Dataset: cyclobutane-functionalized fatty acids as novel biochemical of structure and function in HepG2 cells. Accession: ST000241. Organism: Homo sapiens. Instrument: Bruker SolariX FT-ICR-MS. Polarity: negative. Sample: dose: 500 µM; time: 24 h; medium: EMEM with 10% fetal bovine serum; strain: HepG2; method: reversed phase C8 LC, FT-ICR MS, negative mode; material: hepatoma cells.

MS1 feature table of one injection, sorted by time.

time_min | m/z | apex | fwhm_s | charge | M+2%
0.79 | 671.068 | 7.2e4 | 5 | - | -
1.85 | 671.068 | 7.6e4 | 6 | - | -
1.96 | 827.081 | 8.0e4 | 12 | - | -
2.57 | 671.068 | 1.1e5 | 18 | - | -
3.32 | 827.083 | 1.2e5 | 9 | - | -
3.38 | 651.133 | 5.9e4 | 7 | - | -
3.47 | 827.081 | 1.2e5 | 4 | - | -
3.47 | 489.296 | 1.2e5 | 8 | - | -
3.48 | 488.302 | 1.1e5 | 11 | - | -
3.51 | 497.327 | 5.8e4 | 7 | - | -
3.53 | 514.317 | 9.0e4 | 9 | - | -
3.62 | 827.082 | 9.5e4 | 7 | - | -
3.72 | 671.067 | 9.1e4 | 13 | - | -
4.62 | 827.084 | 7.6e4 | 11 | - | -
5.02 | 827.081 | 1.0e5 | 7 | - | -
5.50 | 671.068 | 1.2e5 | 14 | - | -
5.62 | 827.086 | 6.5e4 | 4 | - | -
6.56 | 650.984 | 7.8e4 | 7 | - | -
6.68 | 671.067 | 9.4e4 | 8 | - | -
7.44 | 671.067 | 1.0e5 | 15 | - | -
7.90 | 827.084 | 9.7e4 | 8 | - | -
8.20 | 981.096 | 8.7e4 | 7 | - | -
8.56 | 671.067 | 7.8e4 | 14 | - | -
9.22 | 827.081 | 9.8e4 | 13 | - | -
9.64 | 827.083 | 1.1e5 | 17 | - | -
10.16 | 827.083 | 8.8e4 | 16 | - | -
10.16 | 671.067 | 8.7e4 | 7 | - | -
10.27 | 671.067 | 1.0e5 | 7 | - | -
10.61 | 827.081 | 1.2e5 | 12 | - | -
10.73 | 650.560 | 5.6e4 | 5 | - | -
10.77 | 459.196 | 7.9e4 | 8 | - | -
10.83 | 827.083 | 9.3e4 | 15 | - | -
11.16 | 827.083 | 1.0e5 | 20 | - | -
11.25 | 671.066 | 8.2e4 | 10 | - | -
11.52 | 827.081 | 1.0e5 | 24 | - | -
11.54 | 459.196 | 1.2e5 | 51 | - | -
11.79 | 671.067 | 1.3e5 | 19 | - | -
11.83 | 459.196 | 9.2e4 | 8 | - | -
12.15 | 827.083 | 9.4e4 | 16 | - | -
12.21 | 671.067 | 1.2e5 | 28 | - | -
12.49 | 758.030 | 9.7e4 | 11 | - | -
12.51 | 827.082 | 9.6e4 | 19 | - | -
12.55 | 731.347 | 1.5e5 | 12 | - | -
12.61 | 636.347 | 1.3e5 | 9 | - | -
12.61 | 645.353 | 1.0e5 | 7 | - | -
12.64 | 827.082 | 8.5e4 | 12 | - | -
12.69 | 421.150 | 6.3e4 | 7 | - | -
12.97 | 827.082 | 1.2e5 | 21 | - | -
13.10 | 671.068 | 1.1e5 | 38 | - | -
13.18 | 807.574 | 7.1e4 | 10 | - | -
13.22 | 806.572 | 8.2e4 | 8 | - | -
13.60 | 807.575 | 7.1e4 | 6 | - | -
13.64 | 827.084 | 9.5e4 | 16 | - | -
13.73 | 447.306 | 8.1e4 | 13 | - | -
13.85 | 388.151 | 1.2e5 | 19 | - | -
14.04 | 265.146 | 9.8e4 | 16 | - | -
14.10 | 827.082 | 1.3e5 | 28 | - | -
14.25 | 807.575 | 8.6e4 | 14 | - | -
14.30 | 828.554 | 9.4e4 | 11 | - | -
14.51 | 830.570 | 9.2e4 | 11 | - | -
14.51 | 802.541 | 8.3e4 | 9 | - | -
14.55 | 807.575 | 9.2e4 | 4 | - | -
14.67 | 671.067 | 1.2e5 | 81 | - | -
14.76 | 827.084 | 1.2e5 | 10 | - | -
15.15 | 827.083 | 1.2e5 | 20 | - | -
15.15 | 650.343 | 7.7e4 | 5 | - | -
15.21 | 671.068 | 1.3e5 | 17 | - | -
15.22 | 829.557 | 8.5e4 | 13 | - | -
15.30 | 830.570 | 1.5e5 | 47 | - | -
15.33 | 311.166 | 9.3e4 | 12 | - | -
15.39 | 776.525 | 8.4e4 | 6 | - | -
15.67 | 671.067 | 8.5e4 | 13 | - | -
15.69 | 826.539 | 1.4e5 | 9 | - | -
15.87 | 829.557 | 9.3e4 | 18 | - | -
15.99 | 293.177 | 1.2e5 | 13 | - | -
16.00 | 827.083 | 1.2e5 | 36 | - | -
16.02 | 297.241 | 7.5e4 | 11 | - | -
16.03 | 387.228 | 6.9e4 | 8 | - | -
16.05 | 450.257 | 1.1e5 | 14 | - | -
16.18 | 854.568 | 1.2e5 | 13 | - | -
16.21 | 671.067 | 1.4e5 | 17 | - | -
16.25 | 1084.752 | 1.1e5 | 7 | - | -
16.27 | 325.181 | 1.5e5 | 8 | - | -
16.28 | 827.083 | 1.0e5 | 24 | - | -
16.30 | 831.638 | 9.5e4 | 7 | - | -
16.33 | 1056.727 | 1.3e5 | 15 | - | -
16.36 | 585.384 | 7.6e4 | 8 | - | -
16.37 | 297.241 | 8.6e4 | 17 | - | -
16.37 | 384.175 | 8.3e4 | 13 | - | -
16.39 | 599.388 | 1.2e5 | 13 | - | -
16.39 | 299.204 | 1.0e5 | 7 | - | -
16.40 | 744.938 | 9.8e4 | 5 | - | -
16.42 | 199.810 | 8.9e4 | 13 | - | -
16.46 | 713.390 | 1.0e5 | 16 | - | -
16.48 | 213.154 | 1.1e5 | 9 | - | -
16.48 | 301.206 | 9.6e4 | 15 | - | -
16.58 | 419.254 | 9.8e4 | 16 | - | -
16.61 | 385.234 | 7.8e4 | 12 | - | -
16.67 | 671.067 | 1.5e5 | 9 | - | -
16.72 | 827.083 | 1.1e5 | 4 | - | -
16.75 | 827.542 | 8.7e4 | 10 | - | -
16.82 | 808.577 | 9.6e4 | 15 | - | -
16.96 | 750.567 | 8.7e4 | 14 | - | -
17.12 | 832.587 | 1.2e5 | 21 | - | -
17.17 | 777.530 | 8.9e4 | 13 | - | -
17.23 | 808.577 | 1.3e5 | 12 | - | -
17.26 | 405.218 | 1.4e5 | 9 | - | -
17.35 | 836.499 | 1.5e5 | 39 | - | -
17.41 | 854.568 | 1.4e5 | 33 | - | -
17.41 | 808.577 | 1.3e5 | 9 | - | -
17.44 | 777.529 | 1.1e5 | 6 | - | -
17.44 | 750.567 | 9.4e4 | 11 | - | -
17.52 | 832.586 | 1.4e5 | 33 | - | -
17.56 | 855.571 | 8.7e4 | 9 | - | -
17.56 | 827.540 | 8.4e4 | 7 | - | -
17.60 | 476.272 | 1.1e5 | 7 | - | -
17.63 | 808.577 | 1.1e5 | 13 | - | -
17.75 | 671.068 | 9.4e4 | 10 | - | -
17.90 | 340.233 | 1.4e5 | 11 | - | -
17.92 | 829.559 | 1.2e5 | 8 | - | -
17.92 | 479.290 | 1.2e5 | 14 | - | -
17.93 | 492.292 | 1.4e5 | 15 | - | -
18.01 | 830.570 | 1.1e5 | 13 | - | -
18.11 | 790.540 | 1.0e5 | 7 | - | -
18.29 | 671.068 | 1.1e5 | 33 | - | -
18.36 | 747.547 | 7.7e4 | 9 | - | -
18.44 | 253.216 | 9.7e4 | 11 | - | -
18.50 | 836.499 | 1.5e5 | 52 | - | -
18.59 | 837.503 | 7.3e4 | 7 | - | -
18.62 | 857.651 | 1.1e5 | 16 | - | -
18.62 | 375.271 | 7.1e4 | 7 | - | -
18.68 | 749.564 | 1.3e5 | 70 | - | -
18.71 | 395.291 | 1.1e5 | 11 | - | -
18.74 | 857.652 | 8.9e4 | 4 | - | -
18.77 | 806.551 | 8.2e4 | 7 | - | -
18.78 | 855.572 | 1.2e5 | 17 | - | -
18.80 | 827.082 | 1.2e5 | 59 | - | -
18.81 | 816.555 | 1.1e5 | 17 | - | -
18.86 | 633.497 | 1.1e5 | 11 | - | -
18.90 | 776.525 | 1.2e5 | 13 | - | -
18.90 | 279.231 | 1.1e5 | 14 | - | -
18.92 | 803.608 | 9.3e4 | 6 | - | -
18.93 | 816.555 | 1.2e5 | 4 | - | -
18.93 | 457.290 | 8.7e4 | 10 | - | -
18.95 | 268.874 | 6.9e4 | 38 | - | -
18.96 | 564.321 | 1.1e5 | 9 | - | -
18.96 | 857.651 | 1.0e5 | 10 | - | -
18.99 | 411.286 | 1.2e5 | 8 | - | -
19.04 | 827.082 | 1.1e5 | 16 | - | -
19.05 | 806.551 | 1.2e5 | 8 | - | -
19.05 | 750.510 | 1.2e5 | 8 | - | -
19.07 | 855.571 | 1.3e5 | 19 | - | -
19.07 | 791.543 | 1.3e5 | 48 | - | -
19.08 | 764.526 | 1.2e5 | 25 | - | -
19.16 | 671.067 | 1.3e5 | 18 | - | -
19.17 | 776.525 | 1.1e5 | 14 | - | -
19.28 | 268.875 | 7.2e4 | 9 | - | -
19.35 | 481.306 | 1.5e5 | 14 | - | -
19.35 | 802.520 | 1.0e5 | 17 | - | -
19.38 | 749.563 | 9.7e4 | 11 | - | -
19.40 | 816.555 | 1.5e5 | 40 | 1 | -
19.40 | 836.500 | 1.1e5 | 12 | - | -
19.41 | 459.284 | 1.4e5 | 12 | - | -
19.47 | 764.527 | 1.3e5 | 8 | - | -
19.53 | 826.537 | 1.2e5 | 18 | - | -
19.53 | 857.652 | 1.2e5 | 32 | - | -
19.53 | 791.544 | 8.9e4 | 18 | - | -
19.58 | 268.875 | 6.8e4 | 15 | - | -
19.61 | 776.525 | 1.1e5 | 19 | - | -
19.61 | 836.498 | 1.0e5 | 4 | - | -
19.68 | 827.082 | 1.2e5 | 34 | - | -
19.71 | 764.526 | 1.2e5 | 34 | - | -
19.75 | 1012.761 | 1.4e5 | 7 | - | -
19.77 | 833.589 | 1.3e5 | 39 | - | -
19.77 | 791.544 | 7.5e4 | 16 | - | -
19.84 | 1016.794 | 8.2e4 | 8 | - | -
19.90 | 816.555 | 1.1e5 | 14 | - | -
19.95 | 856.585 | 1.2e5 | 16 | - | -
20.01 | 831.637 | 8.8e4 | 8 | - | -
20.07 | 775.578 | 1.2e5 | 33 | - | -
20.07 | 833.588 | 9.6e4 | 13 | - | -
20.10 | 427.301 | 9.1e4 | 6 | - | -
20.19 | 802.510 | 8.0e4 | 12 | - | -
20.19 | 267.865 | 5.9e4 | 9 | - | -
20.22 | 671.068 | 1.1e5 | 11 | - | -
20.25 | 776.525 | 1.0e5 | 18 | - | -
20.25 | 803.523 | 8.6e4 | 13 | - | -
20.35 | 671.068 | 1.0e5 | 9 | - | -
20.37 | 268.874 | 7.6e4 | 45 | - | -
20.38 | 857.653 | 1.2e5 | 7 | - | -
20.40 | 856.586 | 1.1e5 | 6 | - | -
20.44 | 403.302 | 9.2e4 | 12 | - | -
20.50 | 827.084 | 8.7e4 | 12 | - | -
20.55 | 831.636 | 1.0e5 | 9 | - | -
20.58 | 671.067 | 7.4e4 | 10 | - | -
20.59 | 764.527 | 7.5e4 | 10 | - | -
20.61 | 833.589 | 1.3e5 | 26 | - | -
20.61 | 857.651 | 9.3e4 | 10 | - | -
20.61 | 776.582 | 9.0e4 | 8 | - | -
20.65 | 803.609 | 1.1e5 | 10 | - | -
20.67 | 267.531 | 1.1e5 | 91 | - | -
20.88 | 501.306 | 1.1e5 | 11 | - | -
20.88 | 830.551 | 9.9e4 | 7 | - | -
20.92 | 833.588 | 1.0e5 | 9 | - | -
20.98 | 779.545 | 1.3e5 | 23 | - | -
20.99 | 776.527 | 8.0e4 | 7 | - | -
21.07 | 883.602 | 8.7e4 | 5 | - | -
21.13 | 827.083 | 1.2e5 | 49 | - | -
21.20 | 802.560 | 1.1e5 | 16 | - | -
21.22 | 776.581 | 1.3e5 | 27 | - | -
21.23 | 856.577 | 7.2e4 | 5 | - | -
21.31 | 671.067 | 1.5e5 | 36 | - | -
21.31 | 568.529 | 1.1e5 | 6 | - | -
21.35 | 832.573 | 1.3e5 | 10 | - | -
21.37 | 883.601 | 1.4e5 | 13 | - | -
21.37 | 833.588 | 8.3e4 | 10 | - | -
21.41 | 805.539 | 1.1e5 | 20 | - | -
21.43 | 804.575 | 1.4e5 | 25 | - | -
21.46 | 802.560 | 8.7e4 | 12 | - | -
21.47 | 268.537 | 5.5e4 | 4 | - | -
21.52 | 830.591 | 7.5e4 | 7 | - | -
21.53 | 268.874 | 6.9e4 | 14 | - | -
21.61 | 832.573 | 1.4e5 | 16 | - | -
21.65 | 824.523 | 9.5e4 | 18 | - | -
21.65 | 268.537 | 6.2e4 | 8 | - | -
21.67 | 720.521 | 1.1e5 | 21 | - | -
21.77 | 880.583 | 1.3e5 | 36 | - | -
21.86 | 671.066 | 8.6e4 | 11 | - | -
21.89 | 148.641 | 7.4e4 | 9 | - | -
21.94 | 1054.806 | 1.4e5 | 12 | 1 | -
21.95 | 595.579 | 1.2e5 | 6 | - | -
21.95 | 1135.865 | 9.2e4 | 4 | - | -
21.97 | 297.789 | 1.0e5 | 12 | - | -
21.97 | 298.285 | 1.0e5 | 6 | - | -
21.98 | 148.642 | 1.3e5 | 8 | - | -
22.00 | 617.537 | 1.5e5 | 12 | - | -
22.04 | 981.099 | 9.1e4 | 6 | - | -
22.10 | 671.068 | 1.1e5 | 11 | - | -
22.17 | 856.584 | 1.1e5 | 15 | - | -
22.19 | 776.581 | 1.4e5 | 23 | - | -
22.20 | 884.605 | 9.8e4 | 16 | - | -
22.20 | 830.590 | 9.3e4 | 6 | - | -
22.20 | 268.537 | 8.2e4 | 44 | - | -
22.23 | 824.523 | 1.2e5 | 31 | - | -
22.25 | 855.571 | 1.4e5 | 28 | - | -
22.29 | 805.539 | 1.3e5 | 37 | - | -
22.32 | 827.083 | 1.4e5 | 33 | - | -
22.35 | 402.297 | 6.2e4 | 13 | - | -
22.37 | 806.591 | 8.1e4 | 10 | - | -
22.38 | 772.495 | 1.4e5 | 44 | - | -
22.41 | 850.538 | 7.6e4 | 8 | - | -
22.43 | 671.068 | 9.2e4 | 33 | - | -
22.44 | 746.536 | 1.4e5 | 34 | - | -
22.47 | 808.578 | 1.1e5 | 21 | - | -
22.52 | 829.558 | 1.2e5 | 12 | - | -
22.55 | 856.584 | 1.2e5 | 17 | - | -
22.55 | 1564.076 | 8.7e4 | 8 | - | -
22.56 | 780.547 | 1.5e5 | 35 | - | -
22.65 | 774.509 | 1.5e5 | 13 | - | -
22.65 | 881.584 | 8.2e4 | 11 | - | -
22.67 | 722.483 | 8.5e4 | 9 | - | -
22.71 | 748.496 | 1.1e5 | 14 | - | -
22.94 | 804.575 | 1.0e5 | 7 | - | -
23.15 | 671.068 | 9.3e4 | 19 | - | -
23.23 | 805.539 | 1.4e5 | 7 | - | -
23.28 | 827.083 | 1.1e5 | 21 | - | -
23.29 | 722.481 | 1.5e5 | 23 | - | -
23.31 | 828.556 | 8.4e4 | 10 | - | -
23.32 | 880.583 | 1.2e5 | 17 | - | -
23.35 | 746.480 | 1.3e5 | 22 | - | -
23.40 | 882.496 | 1.0e5 | 8 | - | -
23.47 | 775.578 | 1.1e5 | 10 | - | -
23.52 | 795.498 | 1.4e5 | 4 | - | -
23.53 | 907.509 | 1.0e5 | 11 | - | -
23.55 | 780.547 | 1.3e5 | 61 | - | -
23.56 | 276.875 | 6.5e4 | 4 | - | -
23.58 | 940.539 | 1.5e5 | 6 | - | -
23.58 | 268.537 | 8.0e4 | 34 | - | -
23.64 | 831.480 | 1.5e5 | 19 | - | -
23.64 | 734.459 | 1.1e5 | 5 | - | -
23.65 | 259.530 | 5.9e4 | 21 | - | -
23.68 | 854.569 | 1.4e5 | 19 | - | -
23.73 | 285.851 | 9.8e4 | 6 | - | -
23.74 | 775.579 | 1.2e5 | 8 | - | -
23.77 | 294.524 | 1.1e5 | 8 | 3 | -
23.82 | 721.534 | 1.5e5 | 47 | - | -
23.82 | 845.513 | 1.5e5 | 8 | - | -
23.83 | 805.539 | 1.0e5 | 10 | - | -
23.89 | 827.082 | 1.5e5 | 25 | - | -
23.89 | 807.482 | 1.5e5 | 14 | - | -
23.92 | 671.067 | 1.2e5 | 12 | - | -
24.09 | 876.551 | 1.3e5 | 5 | - | -
24.12 | 832.574 | 1.4e5 | 82 | - | -
24.16 | 734.536 | 1.3e5 | 40 | - | -
24.19 | 786.489 | 7.5e4 | 9 | - | -
24.21 | 730.450 | 1.3e5 | 12 | - | -
24.22 | 777.594 | 1.4e5 | 25 | - | -
24.25 | 773.516 | 1.0e5 | 10 | - | -
24.33 | 909.484 | 1.4e5 | 8 | - | -
24.33 | 909.563 | 1.2e5 | 5 | - | -
24.33 | 876.582 | 1.0e5 | 7 | - | -
24.37 | 736.494 | 1.2e5 | 15 | - | -
24.39 | 580.484 | 1.2e5 | 18 | - | -
24.40 | 857.587 | 1.1e5 | 6 | - | -
24.43 | 847.512 | 1.2e5 | 10 | - | -
24.44 | 295.865 | 9.1e4 | 6 | - | -
24.49 | 671.068 | 1.4e5 | 29 | - | -
24.49 | 442.768 | 1.0e5 | 7 | - | -
24.49 | 177.120 | 9.0e4 | 9 | - | -
24.50 | 953.508 | 1.5e5 | 13 | - | -
24.52 | 831.472 | 1.3e5 | 13 | - | -
24.58 | 897.524 | 1.3e5 | 6 | - | -
24.59 | 801.528 | 1.5e5 | 69 | - | -
24.61 | 936.543 | 8.7e4 | 5 | - | -
24.65 | 775.513 | 1.1e5 | 24 | - | -
24.67 | 802.541 | 1.1e5 | 15 | - | -
24.67 | 724.475 | 7.0e4 | 9 | - | -
24.68 | 568.485 | 1.2e5 | 9 | - | -
24.68 | 714.483 | 9.2e4 | 8 | - | -
24.74 | 807.575 | 1.4e5 | 34 | - | -
24.74 | 659.452 | 8.8e4 | 10 | - | -
24.76 | 745.549 | 1.2e5 | 7 | - | -
24.79 | 278.188 | 1.5e5 | 17 | 3 | -
24.79 | 249.182 | 9.7e4 | 9 | - | -
24.80 | 827.082 | 1.5e5 | 125 | - | -
24.82 | 777.593 | 1.5e5 | 47 | - | -
24.83 | 835.489 | 1.0e5 | 6 | - | -
24.85 | 1038.606 | 1.4e5 | 16 | - | -
24.85 | 861.549 | 1.2e5 | 9 | - | -
24.86 | 773.515 | 1.3e5 | 15 | - | -
24.88 | 750.490 | 1.4e5 | 12 | - | -
24.91 | 828.545 | 1.4e5 | 12 | - | -
24.91 | 254.179 | 1.2e5 | 13 | - | -
24.94 | 747.530 | 1.3e5 | 10 | - | -
24.94 | 303.869 | 1.1e5 | 18 | - | -
24.95 | 802.541 | 1.2e5 | 25 | - | -
24.97 | 262.851 | 1.4e5 | 12 | 3 | -
24.97 | 776.526 | 9.1e4 | 7 | - | -
25.00 | 1677.008 | 1.3e5 | 8 | - | -
25.00 | 295.196 | 1.3e5 | 8 | - | -
25.01 | 996.599 | 1.5e5 | 11 | - | -
25.01 | 956.527 | 1.1e5 | 8 | - | -
25.01 | 832.574 | 9.6e4 | 9 | - | -
25.03 | 850.538 | 9.3e4 | 8 | - | -
25.03 | 733.534 | 8.7e4 | 9 | - | -
25.07 | 582.488 | 1.3e5 | 7 | - | -
25.07 | 700.478 | 1.3e5 | 17 | - | -
25.07 | 296.537 | 1.1e5 | 7 | - | -
25.09 | 443.776 | 1.3e5 | 10 | - | -
25.09 | 826.559 | 1.1e5 | 12 | - | -
25.09 | 177.523 | 9.5e4 | 9 | - | -
25.10 | 194.176 | 1.4e5 | 12 | - | -
25.10 | 650.484 | 8.2e4 | 10 | - | -
25.12 | 925.553 | 1.1e5 | 11 | - | -
25.12 | 536.496 | 8.6e4 | 8 | - | -
25.13 | 287.195 | 1.3e5 | 12 | - | -
25.13 | 275.531 | 8.9e4 | 26 | - | -
25.18 | 864.530 | 1.4e5 | 24 | - | -
25.18 | 859.503 | 1.3e5 | 10 | - | -
25.18 | 650.213 | 7.3e4 | 6 | - | -
25.21 | 902.559 | 1.5e5 | 9 | - | -
25.21 | 1550.972 | 1.5e5 | 15 | - | -
25.21 | 816.555 | 8.9e4 | 8 | - | -
25.22 | 738.453 | 1.5e5 | 11 | - | -
25.22 | 838.529 | 1.1e5 | 8 | - | -
25.24 | 807.575 | 1.0e5 | 7 | - | -
25.25 | 1499.956 | 1.2e5 | 8 | - | -
25.28 | 1575.971 | 1.4e5 | 7 | - | -
25.28 | 884.604 | 1.3e5 | 13 | - | -
25.28 | 806.475 | 1.2e5 | 12 | - | -
25.28 | 369.250 | 9.4e4 | 13 | - | -
25.28 | 147.709 | 6.2e4 | 8 | - | -
25.30 | 608.514 | 9.4e4 | 13 | - | -
25.31 | 1526.975 | 1.5e5 | 18 | - | -
25.33 | 382.257 | 1.1e5 | 8 | - | -
25.34 | 760.477 | 1.5e5 | 23 | - | -
25.34 | 1506.972 | 1.5e5 | 7 | - | -
25.34 | 1576.970 | 1.4e5 | 15 | - | -
25.34 | 686.462 | 1.3e5 | 15 | - | -
25.34 | 611.478 | 1.2e5 | 12 | - | -
25.36 | 809.472 | 1.1e5 | 11 | - | -
25.36 | 253.514 | 1.1e5 | 28 | - | -
25.36 | 858.602 | 1.0e5 | 7 | - | -
25.36 | 833.493 | 1.0e5 | 7 | - | -
25.36 | 152.912 | 8.0e4 | 8 | - | -
25.37 | 255.520 | 8.5e4 | 10 | - | -
25.39 | 935.619 | 1.1e5 | 5 | - | -
25.40 | 832.575 | 1.2e5 | 30 | - | -
25.40 | 687.529 | 7.3e4 | 13 | - | -
25.43 | 773.514 | 1.3e5 | 10 | - | -
25.45 | 939.569 | 1.4e5 | 11 | - | -
25.45 | 748.533 | 1.2e5 | 20 | - | -
25.45 | 662.463 | 1.1e5 | 7 | - | -
25.46 | 229.505 | 1.4e5 | 17 | - | -
25.46 | 638.496 | 1.1e5 | 15 | - | -
25.46 | 747.575 | 1.1e5 | 11 | - | -
25.46 | 688.457 | 8.7e4 | 14 | - | -
25.48 | 262.187 | 1.0e5 | 19 | - | -
25.49 | 782.476 | 1.4e5 | 8 | - | -
25.52 | 1501.971 | 1.0e5 | 12 | - | -
